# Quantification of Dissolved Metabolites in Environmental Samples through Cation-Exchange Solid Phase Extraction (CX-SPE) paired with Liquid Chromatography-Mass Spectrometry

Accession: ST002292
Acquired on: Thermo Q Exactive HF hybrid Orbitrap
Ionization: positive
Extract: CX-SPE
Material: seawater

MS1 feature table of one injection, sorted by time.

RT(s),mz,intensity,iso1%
502,548.073,2.9e4,-
502,406.203,2.9e4,-
502,128.071,2.3e4,-
502,140.107,1.8e4,-
503,335.986,4.7e4,-
503,497.118,3.5e4,-
503,164.067,3.4e4,-
504,257.151,6.2e4,-
504,337.983,5.3e4,-
504,126.895,3.6e4,-
504,143.118,2.0e4,-
504,97.065,1.9e4,-
504,175.108,1.8e4,-
505,102.055,2.5e4,-
505,244.134,2.3e4,-
505,313.143,2.3e4,-
505,108.056,2.3e4,-
505,224.100,2.2e4,-
505,120.081,2.2e4,-
505,158.096,1.9e4,-
505,170.027,1.8e4,-
506,124.100,1.4e5,-
506,245.079,3.1e4,-
506,232.137,2.4e4,-
506,136.971,2.3e4,-
506,532.439,2.3e4,-
506,227.219,2.0e4,-
506,315.301,2.0e4,-
506,224.092,1.8e4,-
507,88.113,1.0e5,-
507,579.277,3.6e4,-
507,121.029,2.7e4,-
507,138.969,2.5e4,-
507,237.076,2.4e4,-
507,178.986,1.7e4,-
508,369.102,3.1e4,-
508,174.113,2.7e4,-
508,216.124,1.8e4,-
508,137.107,1.7e4,-
509,131.045,3.7e4,-
509,358.163,2.5e4,-
509,140.959,2.2e4,-
509,202.108,2.0e4,-
510,275.277,2.0e4,-
510,137.071,2.0e4,-
510,185.129,1.9e4,-
511,252.049,6.4e4,-
511,153.027,4.6e4,-
511,551.211,2.5e4,-
511,222.113,2.4e4,-
511,219.047,2.0e4,-
511,154.086,1.9e4,-
512,503.124,9.8e4,40
512,257.152,6.1e4,-
512,236.082,5.2e4,-
512,182.081,2.5e4,-
512,113.060,2.4e4,-
512,112.040,1.9e4,-
512,175.098,1.9e4,-
512,170.093,1.7e4,-
512,463.136,1.7e4,-
513,461.139,1.2e5,-
513,368.601,4.1e4,-
513,240.096,3.5e4,-
513,340.619,2.9e4,-
513,411.261,2.6e4,-
513,177.087,2.0e4,-
513,391.190,1.9e4,-
513,244.093,1.7e4,-
513,256.155,1.7e4,-
514,405.200,1.4e5,-
514,125.130,8.3e4,-
514,161.092,6.8e4,-
514,180.984,6.5e4,-
514,445.667,6.4e4,-
514,467.147,5.8e4,-
514,294.033,5.0e4,-
514,79.125,3.9e4,-
514,579.688,3.7e4,-
514,312.276,3.7e4,-
514,657.255,3.4e4,-
514,185.092,2.8e4,-
514,294.952,2.6e4,-
514,220.133,2.2e4,-
514,150.113,2.1e4,-
515,209.154,2.3e4,-
515,91.042,1.9e4,-
515,104.107,1.8e4,-
516,462.142,2.2e4,-
517,154.050,5.0e4,-
517,136.021,4.8e4,-
517,275.104,1.9e4,-
517,283.076,1.8e4,-
517,239.149,1.7e4,-
518,292.036,1.1e5,-
518,218.114,8.4e4,-
518,127.050,7.3e4,-
518,106.053,5.4e4,-
518,251.055,5.2e4,-
518,141.066,4.1e4,-
